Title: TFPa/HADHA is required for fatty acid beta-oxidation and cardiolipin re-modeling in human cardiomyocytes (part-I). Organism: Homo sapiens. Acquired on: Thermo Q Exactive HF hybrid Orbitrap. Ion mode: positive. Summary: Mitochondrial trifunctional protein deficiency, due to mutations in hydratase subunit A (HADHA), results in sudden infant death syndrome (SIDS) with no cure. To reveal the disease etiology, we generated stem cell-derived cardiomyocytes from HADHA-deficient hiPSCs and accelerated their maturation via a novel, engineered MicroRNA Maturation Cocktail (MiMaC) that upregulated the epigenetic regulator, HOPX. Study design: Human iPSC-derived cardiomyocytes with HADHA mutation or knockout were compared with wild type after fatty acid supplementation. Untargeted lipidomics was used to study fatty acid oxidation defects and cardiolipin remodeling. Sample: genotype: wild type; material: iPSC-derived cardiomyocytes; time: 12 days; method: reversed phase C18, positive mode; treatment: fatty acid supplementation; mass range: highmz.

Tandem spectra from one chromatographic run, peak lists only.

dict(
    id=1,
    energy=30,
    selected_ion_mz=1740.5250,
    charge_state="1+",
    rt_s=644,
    peaks=[(71.086, 2), (81.070, 4), (83.085, 4), (95.085, 7), (97.101, 3), (97.968, 3), (97.976, 1), (98.080, 3), (98.088, 2), (100.860, 2), (100.971, 1), (109.101, 3), (121.101, 2), (135.117, 2), (304.195, 2), (304.236, 1), (577.518, 7), (578.521, 4), (599.502, 9), (600.498, 4), (603.534, 4), (604.539, 2), (625.517, 8), (626.521, 4), (855.741, 26), (856.743, 23), (881.756, 100), (881.928, 2), (882.760, 100), (882.930, 1), (907.772, 52), (908.776, 53)]
)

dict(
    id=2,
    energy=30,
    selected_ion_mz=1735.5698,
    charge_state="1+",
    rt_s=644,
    peaks=[(71.086, 6), (79.054, 3), (81.070, 20), (82.939, 1), (83.086, 16), (85.101, 7), (93.070, 2), (95.086, 27), (97.101, 8), (107.085, 3), (109.101, 14), (111.117, 5), (121.101, 8), (123.117, 3), (135.117, 7), (137.133, 3), (149.132, 2), (165.165, 2), (239.237, 2), (247.243, 2), (265.253, 11), (266.256, 2), (304.212, 6), (339.290, 2), (551.503, 13), (552.507, 7), (575.499, 5), (577.519, 100), (578.524, 46), (579.530, 2), (603.534, 80), (603.646, 2), (604.538, 43), (605.551, 2), (630.548, 2), (710.366, 2)]
)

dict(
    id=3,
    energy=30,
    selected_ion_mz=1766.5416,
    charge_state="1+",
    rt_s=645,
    peaks=[(71.086, 1), (81.070, 6), (83.086, 4), (93.070, 2), (95.086, 8), (97.101, 4), (97.970, 1), (98.081, 2), (100.596, 1), (100.859, 2), (100.866, 1), (100.971, 4), (100.979, 2), (109.101, 4), (121.101, 2), (123.117, 1), (135.117, 1), (265.252, 1), (304.218, 5), (577.520, 4), (578.522, 1), (599.500, 5), (600.503, 2), (603.538, 8), (604.539, 5), (623.513, 1), (625.517, 14), (626.519, 6), (855.740, 4), (856.746, 2), (881.756, 66), (882.760, 61), (907.772, 93), (908.775, 100), (933.781, 9), (934.793, 11)]
)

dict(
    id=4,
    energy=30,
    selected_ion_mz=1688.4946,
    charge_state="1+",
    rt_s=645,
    peaks=[(71.086, 4), (81.070, 2), (83.086, 4), (85.101, 4), (95.078, 4), (95.086, 5), (95.190, 3), (97.101, 1), (109.101, 2), (123.117, 2), (239.236, 1), (304.221, 4), (347.594, 1), (551.503, 4), (573.486, 4), (574.489, 2), (577.518, 8), (578.519, 5), (599.503, 9), (600.505, 4), (805.869, 1), (829.727, 10), (830.732, 11), (855.740, 100), (855.889, 2), (855.929, 2), (856.744, 100), (856.900, 1), (857.023, 2), (881.755, 29), (882.759, 33), (1593.219, 1), (1609.266, 1)]
)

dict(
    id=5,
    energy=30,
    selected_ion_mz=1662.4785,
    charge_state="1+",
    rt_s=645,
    peaks=[(75.325, 5), (82.929, 5), (83.558, 5), (95.086, 6), (108.938, 5), (123.449, 4), (193.934, 5), (304.207, 23), (371.395, 5), (551.502, 9), (573.484, 8), (829.730, 54), (830.731, 43), (855.741, 93), (856.745, 100)]
)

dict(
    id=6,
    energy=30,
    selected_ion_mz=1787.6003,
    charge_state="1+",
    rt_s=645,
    peaks=[(81.070, 25), (83.085, 19), (93.070, 5), (95.086, 26), (97.101, 9), (109.101, 10), (121.101, 7), (126.647, 5), (135.116, 7), (169.921, 6), (304.213, 26), (359.808, 6), (398.468, 6), (577.521, 7), (578.515, 9), (601.517, 8), (603.534, 100), (604.537, 45), (605.545, 6), (629.540, 19), (630.551, 10), (643.950, 6), (1218.693, 7)]
)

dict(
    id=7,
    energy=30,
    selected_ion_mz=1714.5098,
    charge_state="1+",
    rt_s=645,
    peaks=[(71.086, 4), (81.070, 6), (83.086, 4), (85.102, 3), (95.079, 2), (95.085, 8), (95.190, 2), (97.101, 4), (97.969, 3), (98.080, 4), (109.101, 5), (121.101, 2), (123.116, 2), (239.239, 1), (265.254, 2), (304.205, 5), (551.504, 4), (573.487, 5), (577.517, 13), (578.525, 6), (599.503, 12), (600.508, 8), (603.531, 2), (604.533, 2), (625.514, 6), (626.518, 4), (829.728, 2), (830.728, 1), (855.546, 2), (855.739, 65), (856.744, 60), (881.756, 100), (882.557, 2), (882.759, 100), (907.775, 9), (908.775, 11)]
)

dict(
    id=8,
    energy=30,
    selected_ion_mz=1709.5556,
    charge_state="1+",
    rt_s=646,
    peaks=[(71.085, 11), (81.070, 15), (83.086, 16), (85.101, 8), (90.218, 2), (95.086, 25), (97.101, 9), (98.278, 3), (107.085, 3), (109.101, 10), (121.100, 5), (123.117, 4), (135.117, 4), (151.834, 2), (183.890, 2), (221.304, 3), (234.331, 2), (239.236, 5), (265.252, 5), (304.199, 15), (307.406, 2), (551.502, 29), (552.505, 19), (575.497, 3), (577.420, 4), (577.519, 100), (578.524, 52), (579.535, 3), (580.537, 3), (596.255, 2), (603.535, 36), (604.537, 21), (648.230, 2), (719.260, 2), (1650.249, 2)]
)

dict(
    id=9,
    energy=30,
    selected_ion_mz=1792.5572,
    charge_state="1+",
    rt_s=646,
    peaks=[(81.070, 5), (83.085, 2), (95.085, 3), (97.101, 2), (100.859, 2), (100.971, 3), (100.977, 1), (109.101, 2), (121.101, 2), (191.897, 1), (304.194, 6), (524.035, 2), (603.534, 7), (604.539, 3), (625.515, 10), (626.518, 6), (641.475, 1), (651.531, 2), (713.473, 2), (881.754, 16), (882.759, 15), (907.772, 89), (908.775, 100), (933.788, 31), (934.791, 30), (1200.101, 1)]
)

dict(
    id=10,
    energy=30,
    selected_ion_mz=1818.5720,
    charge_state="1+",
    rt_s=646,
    peaks=[(92.018, 6), (153.693, 6), (275.240, 7), (300.424, 6), (304.223, 24), (907.765, 74), (908.779, 66), (933.790, 100), (934.787, 94), (1335.839, 8), (1567.653, 8)]
)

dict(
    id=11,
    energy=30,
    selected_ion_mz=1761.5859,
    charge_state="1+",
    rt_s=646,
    peaks=[(81.070, 22), (83.086, 16), (95.086, 24), (97.101, 12), (109.101, 5), (121.102, 6), (123.116, 5), (135.117, 5), (145.016, 3), (147.808, 3), (149.133, 4), (230.702, 3), (240.705, 3), (265.252, 6), (304.194, 10), (304.234, 7), (531.849, 3), (575.502, 13), (577.521, 54), (578.525, 26), (579.532, 4), (580.535, 4), (601.515, 13), (603.535, 100), (604.538, 58), (605.551, 24), (629.548, 6), (630.560, 5), (713.307, 5), (777.538, 3), (1015.393, 4), (1058.624, 5), (1134.164, 3)]
)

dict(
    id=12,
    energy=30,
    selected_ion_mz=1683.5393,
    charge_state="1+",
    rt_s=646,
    peaks=[(73.191, 13), (82.827, 14), (91.713, 15), (93.214, 14), (95.042, 14), (140.031, 16), (153.802, 15), (304.196, 64), (551.501, 83), (552.509, 20), (570.613, 17), (577.521, 100), (578.521, 53), (697.598, 18)]
)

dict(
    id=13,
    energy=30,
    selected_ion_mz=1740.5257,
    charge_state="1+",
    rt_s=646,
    peaks=[(71.086, 1), (81.070, 4), (83.086, 1), (95.086, 6), (97.101, 2), (97.969, 4), (98.080, 3), (100.972, 1), (109.101, 2), (121.101, 2), (135.117, 1), (141.848, 1), (304.203, 6), (577.520, 5), (578.520, 1), (597.490, 1), (599.499, 5), (600.503, 1), (601.512, 1), (603.530, 4), (604.535, 1), (612.220, 1), (625.510, 6), (626.521, 2), (656.074, 1), (710.349, 1), (855.739, 19), (856.745, 19), (881.756, 100), (881.920, 2), (882.558, 1), (882.760, 96), (882.911, 1), (882.964, 1), (907.770, 40), (908.775, 46)]
)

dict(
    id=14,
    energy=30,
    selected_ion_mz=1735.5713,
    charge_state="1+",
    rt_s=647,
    peaks=[(71.086, 10), (81.070, 25), (83.001, 4), (83.085, 10), (84.447, 4), (84.870, 4), (85.101, 6), (85.463, 5), (90.895, 5), (95.085, 37), (97.101, 9), (109.101, 21), (121.101, 11), (123.117, 8), (135.117, 7), (161.988, 5), (206.637, 5), (239.237, 7), (304.227, 9), (319.793, 5), (551.505, 10), (552.503, 8), (575.501, 12), (576.508, 8), (577.517, 100), (578.522, 51), (579.534, 19), (580.541, 8), (601.522, 7), (603.534, 93), (604.539, 50), (605.544, 8), (710.375, 6), (818.756, 6), (1665.602, 6)]
)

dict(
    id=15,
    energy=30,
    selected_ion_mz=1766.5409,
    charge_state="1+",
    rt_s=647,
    peaks=[(71.086, 2), (81.070, 11), (83.085, 6), (85.101, 2), (95.086, 10), (97.101, 5), (97.969, 2), (98.081, 1), (100.859, 2), (100.971, 2), (100.978, 2), (109.101, 5), (121.101, 2), (123.117, 2), (135.117, 2), (304.210, 7), (577.517, 4), (597.483, 2), (598.484, 1), (599.496, 6), (601.516, 2), (602.521, 2), (603.533, 8), (604.534, 4), (623.500, 2), (625.518, 13), (626.518, 7), (627.534, 2), (713.403, 2), (855.732, 2), (881.756, 74), (882.760, 74), (907.772, 94), (908.775, 100), (933.785, 6), (934.779, 6)]
)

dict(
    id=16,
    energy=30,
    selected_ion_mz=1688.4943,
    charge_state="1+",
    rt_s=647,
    peaks=[(81.673, 14), (113.645, 13), (200.953, 19), (258.226, 17), (304.207, 76), (607.439, 15), (700.202, 16), (727.368, 16), (743.231, 16), (855.737, 100), (856.739, 98), (881.754, 25), (882.750, 22), (1298.646, 18), (1369.413, 17)]
)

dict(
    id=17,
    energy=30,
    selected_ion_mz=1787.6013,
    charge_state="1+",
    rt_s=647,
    peaks=[(71.086, 5), (79.054, 5), (81.070, 22), (83.085, 10), (95.085, 30), (104.501, 4), (109.101, 9), (121.101, 17), (135.117, 8), (143.655, 5), (262.042, 4), (304.227, 19), (376.102, 6), (516.856, 5), (577.524, 7), (601.519, 35), (602.521, 19), (603.536, 100), (604.537, 45), (605.551, 38), (606.555, 11), (629.549, 27), (630.552, 8), (1049.014, 5), (1079.900, 6), (1299.903, 5)]
)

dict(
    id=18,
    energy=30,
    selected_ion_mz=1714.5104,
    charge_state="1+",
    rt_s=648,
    peaks=[(77.286, 5), (93.098, 5), (95.086, 8), (126.201, 5), (141.704, 5), (203.402, 5), (250.161, 7), (304.223, 24), (313.827, 5), (400.973, 5), (855.744, 49), (856.751, 46), (872.857, 6), (881.755, 89), (882.754, 100), (908.770, 7)]
)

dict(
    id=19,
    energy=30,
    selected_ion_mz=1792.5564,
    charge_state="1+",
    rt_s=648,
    peaks=[(71.086, 1), (74.163, 1), (81.070, 4), (83.086, 2), (95.085, 5), (97.101, 2), (100.860, 3), (100.971, 3), (100.978, 1), (109.101, 4), (121.101, 1), (189.283, 1), (227.183, 1), (304.223, 5), (454.870, 1), (506.970, 1), (601.518, 2), (603.534, 2), (605.547, 2), (623.500, 2), (624.514, 1), (625.516, 4), (626.524, 2), (627.523, 1), (713.436, 1), (881.754, 14), (882.762, 12), (907.772, 100), (908.775, 99), (933.787, 23), (934.789, 23), (1300.606, 1), (1406.558, 1)]
)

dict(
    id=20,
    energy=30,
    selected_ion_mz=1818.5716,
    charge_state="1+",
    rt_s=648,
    peaks=[(81.070, 6), (95.085, 7), (152.871, 4), (167.561, 5), (236.863, 5), (304.195, 16), (533.914, 5), (603.530, 5), (907.771, 72), (908.773, 67), (923.395, 4), (933.787, 100), (934.791, 93), (959.796, 7), (960.806, 9), (1353.826, 6)]
)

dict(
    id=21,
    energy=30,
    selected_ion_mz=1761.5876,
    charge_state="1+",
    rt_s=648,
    peaks=[(76.804, 9), (79.054, 12), (81.000, 9), (81.070, 39), (85.101, 10), (95.085, 17), (95.319, 10), (109.101, 12), (152.676, 10), (178.115, 12), (180.481, 11), (207.725, 9), (264.959, 10), (304.195, 45), (357.451, 12), (426.211, 11), (575.507, 22), (577.518, 18), (578.515, 12), (579.532, 19), (601.516, 45), (603.535, 100), (604.534, 58), (605.548, 38), (606.550, 13), (710.377, 12), (1285.025, 12)]
)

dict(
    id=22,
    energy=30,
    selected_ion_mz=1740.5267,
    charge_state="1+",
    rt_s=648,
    peaks=[(77.537, 3), (85.100, 3), (95.085, 4), (116.998, 4), (143.920, 3), (143.933, 3), (149.294, 3), (185.050, 3), (240.252, 3), (244.175, 3), (251.345, 3), (289.835, 4), (304.226, 15), (597.484, 5), (604.547, 3), (625.519, 3), (710.436, 3), (855.735, 12), (856.740, 13), (881.756, 84), (882.760, 100), (907.772, 39), (908.773, 39), (965.145, 4)]
)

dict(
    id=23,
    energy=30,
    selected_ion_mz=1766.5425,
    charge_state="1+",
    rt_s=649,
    peaks=[(72.400, 2), (81.070, 4), (83.086, 2), (95.086, 4), (98.509, 2), (100.860, 2), (100.971, 3), (107.084, 2), (108.908, 2), (117.764, 2), (304.203, 10), (444.026, 3), (625.513, 9), (626.511, 2), (631.663, 2), (710.311, 3), (881.573, 4), (881.755, 75), (882.760, 66), (907.771, 95), (908.775, 100), (933.787, 10), (934.788, 3), (986.561, 2), (1091.974, 2), (1370.517, 3)]
)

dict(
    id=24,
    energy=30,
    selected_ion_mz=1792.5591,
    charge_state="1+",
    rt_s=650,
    peaks=[(73.304, 3), (81.070, 4), (95.086, 5), (106.059, 3), (109.040, 3), (112.647, 3), (121.102, 4), (224.515, 3), (304.212, 18), (310.927, 4), (710.287, 4), (881.747, 19), (882.744, 7), (907.773, 91), (908.776, 100), (933.787, 29), (934.797, 38), (959.792, 5), (1412.674, 4), (1490.927, 4)]
)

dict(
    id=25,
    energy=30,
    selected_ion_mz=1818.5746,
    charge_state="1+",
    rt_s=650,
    peaks=[(86.846, 4), (150.433, 5), (166.792, 7), (170.171, 5), (304.212, 34), (627.527, 7), (713.313, 7), (713.469, 7), (744.683, 6), (907.770, 63), (908.776, 66), (933.787, 76), (934.792, 100), (960.796, 7), (972.215, 6), (1529.115, 6)]
)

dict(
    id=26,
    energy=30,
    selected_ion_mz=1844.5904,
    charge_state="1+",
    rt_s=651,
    peaks=[(71.063, 4), (77.434, 4), (95.561, 4), (108.875, 4), (249.984, 4), (304.226, 17), (332.743, 4), (453.423, 4), (457.833, 4), (651.527, 6), (777.827, 5), (907.765, 18), (908.772, 26), (933.790, 89), (934.790, 100), (959.797, 22), (960.797, 33)]
)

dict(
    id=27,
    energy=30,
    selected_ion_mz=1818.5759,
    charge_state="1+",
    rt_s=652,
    peaks=[(78.615, 7), (89.339, 7), (123.116, 7), (164.734, 6), (185.055, 7), (214.644, 8), (304.219, 35), (367.136, 7), (739.500, 7), (907.771, 76), (908.778, 93), (933.785, 100), (934.785, 100), (960.801, 12), (1583.429, 8)]
)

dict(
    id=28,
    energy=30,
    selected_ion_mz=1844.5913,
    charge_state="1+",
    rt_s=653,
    peaks=[(74.914, 8), (77.362, 7), (82.371, 8), (157.777, 7), (302.013, 9), (304.192, 14), (304.230, 18), (538.029, 8), (700.408, 11), (907.765, 13), (908.774, 10), (933.786, 100), (934.792, 91), (959.804, 32), (960.805, 18), (1187.638, 9)]
)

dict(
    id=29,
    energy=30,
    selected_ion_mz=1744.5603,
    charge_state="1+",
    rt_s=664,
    peaks=[(71.086, 4), (81.070, 5), (82.380, 3), (83.085, 5), (85.101, 5), (95.085, 3), (97.101, 5), (98.305, 3), (109.101, 4), (111.718, 3), (123.116, 3), (140.847, 3), (148.198, 3), (203.264, 3), (304.224, 14), (346.346, 3), (361.796, 3), (551.507, 4), (579.538, 4), (599.499, 6), (601.518, 5), (612.049, 3), (627.531, 13), (713.201, 5), (857.758, 24), (858.751, 22), (883.773, 95), (884.776, 100), (909.788, 58), (910.791, 72), (931.046, 3), (1044.616, 3)]
)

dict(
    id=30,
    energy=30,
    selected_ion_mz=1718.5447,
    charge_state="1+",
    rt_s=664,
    peaks=[(71.086, 3), (76.418, 2), (81.070, 2), (83.086, 3), (95.086, 3), (98.194, 3), (98.305, 3), (204.582, 2), (304.199, 13), (390.895, 2), (579.538, 3), (580.537, 2), (601.512, 8), (602.528, 3), (627.536, 2), (713.331, 3), (857.756, 68), (858.760, 62), (883.774, 92), (884.775, 100), (960.431, 2)]
)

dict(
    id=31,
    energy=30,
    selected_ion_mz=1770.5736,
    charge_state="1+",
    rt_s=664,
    peaks=[(70.959, 2), (71.086, 4), (72.231, 2), (80.410, 2), (95.085, 9), (101.195, 2), (109.693, 2), (132.535, 3), (135.116, 2), (142.029, 2), (304.225, 11), (347.047, 3), (395.774, 3), (577.514, 3), (581.359, 3), (605.553, 5), (627.529, 5), (628.536, 3), (653.548, 4), (656.409, 3), (713.216, 3), (858.757, 5), (883.772, 69), (884.773, 57), (909.788, 100), (910.601, 4), (910.793, 94), (934.781, 5), (935.808, 31), (936.810, 30), (1557.187, 3)]
)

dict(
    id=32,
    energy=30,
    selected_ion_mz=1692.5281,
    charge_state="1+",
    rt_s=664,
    peaks=[(83.112, 3), (85.101, 4), (87.240, 4), (95.085, 5), (95.414, 3), (102.524, 3), (160.728, 3), (226.096, 3), (304.205, 16), (362.994, 3), (385.300, 3), (573.484, 4), (579.533, 5), (580.534, 5), (601.511, 6), (602.524, 3), (857.755, 88), (858.759, 100), (1434.844, 3)]
)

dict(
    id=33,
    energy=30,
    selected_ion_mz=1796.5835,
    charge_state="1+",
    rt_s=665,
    peaks=[(95.086, 5), (106.780, 4), (135.117, 4), (188.372, 4), (304.212, 27), (334.946, 4), (653.542, 4), (713.321, 8), (883.774, 33), (884.766, 5), (909.789, 100), (933.785, 7), (934.784, 24), (935.802, 79), (1448.075, 4)]
)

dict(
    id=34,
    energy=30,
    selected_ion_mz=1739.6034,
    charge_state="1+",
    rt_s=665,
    peaks=[(71.086, 17), (73.336, 5), (80.348, 4), (81.070, 25), (83.086, 21), (85.101, 6), (95.085, 34), (97.102, 11), (109.102, 25), (197.930, 5), (225.100, 6), (239.237, 6), (304.186, 11), (304.227, 19), (481.049, 6), (551.505, 26), (552.507, 8), (577.516, 73), (578.515, 35), (579.534, 82), (580.536, 42), (603.533, 8), (605.550, 100), (606.555, 57), (631.573, 8), (632.564, 6), (713.336, 8), (1409.355, 6)]
)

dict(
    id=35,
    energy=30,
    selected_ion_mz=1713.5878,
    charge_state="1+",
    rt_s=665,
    peaks=[(71.086, 19), (81.070, 16), (83.086, 5), (85.101, 17), (95.086, 30), (97.101, 6), (109.101, 10), (239.237, 8), (256.629, 4), (304.203, 21), (413.730, 4), (473.552, 4), (551.502, 43), (552.506, 19), (577.517, 39), (578.523, 25), (579.536, 100), (580.539, 51), (605.550, 57), (606.553, 23), (1101.298, 5)]
)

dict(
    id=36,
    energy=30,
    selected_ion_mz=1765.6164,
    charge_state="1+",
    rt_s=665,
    peaks=[(71.085, 8), (79.671, 4), (81.070, 28), (83.085, 19), (85.101, 7), (93.070, 4), (95.085, 30), (97.101, 16), (109.101, 9), (121.101, 5), (123.117, 5), (135.117, 5), (141.476, 4), (175.781, 4), (247.240, 5), (265.252, 9), (266.250, 5), (304.223, 24), (380.533, 5), (440.036, 5), (551.504, 7), (577.519, 57), (578.517, 22), (579.534, 39), (580.538, 19), (603.530, 35), (604.539, 16), (605.550, 100), (606.551, 50), (631.561, 25), (632.568, 16), (713.429, 6), (831.852, 4), (1656.075, 5)]
)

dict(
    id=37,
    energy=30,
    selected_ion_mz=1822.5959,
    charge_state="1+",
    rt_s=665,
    peaks=[(71.260, 3), (95.086, 5), (160.632, 4), (241.066, 4), (304.189, 8), (304.229, 12), (631.557, 5), (634.192, 4), (713.434, 6), (909.790, 54), (910.788, 5), (934.793, 7), (935.801, 100), (960.812, 7), (961.810, 17)]
)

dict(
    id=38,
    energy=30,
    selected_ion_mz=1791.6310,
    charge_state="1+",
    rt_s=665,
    peaks=[(74.740, 7), (81.070, 11), (83.086, 12), (95.086, 16), (109.101, 11), (135.118, 10), (159.316, 9), (164.879, 9), (205.539, 8), (245.749, 8), (278.447, 7), (304.219, 44), (405.556, 8), (532.986, 8), (577.519, 38), (578.518, 15), (579.532, 13), (580.533, 10), (603.531, 58), (604.539, 18), (605.552, 100), (606.554, 43), (631.569, 54), (632.568, 34), (737.092, 10)]
)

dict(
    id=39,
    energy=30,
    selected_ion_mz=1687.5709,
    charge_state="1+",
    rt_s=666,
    peaks=[(81.157, 10), (84.642, 10), (91.226, 9), (95.085, 13), (96.188, 10), (110.513, 11), (304.215, 57), (333.364, 12), (466.298, 12), (482.019, 12), (551.501, 62), (552.504, 14), (579.534, 100), (580.538, 57), (710.409, 13), (1605.944, 12), (1655.884, 12)]
)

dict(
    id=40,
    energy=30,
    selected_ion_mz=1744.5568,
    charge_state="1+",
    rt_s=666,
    peaks=[(71.086, 3), (81.070, 5), (83.086, 3), (85.101, 3), (95.086, 5), (97.101, 1), (98.193, 4), (98.304, 3), (101.084, 1), (101.195, 1), (109.101, 4), (304.216, 3), (573.486, 1), (577.517, 3), (578.519, 1), (579.537, 5), (580.536, 1), (599.503, 5), (600.503, 1), (601.518, 5), (602.518, 3), (605.551, 6), (606.549, 2), (625.514, 1), (627.535, 6), (628.535, 3), (857.758, 19), (858.760, 18), (883.773, 100), (883.934, 1), (883.983, 1), (884.775, 94), (884.936, 1), (909.788, 47), (910.790, 46), (910.997, 1)]
)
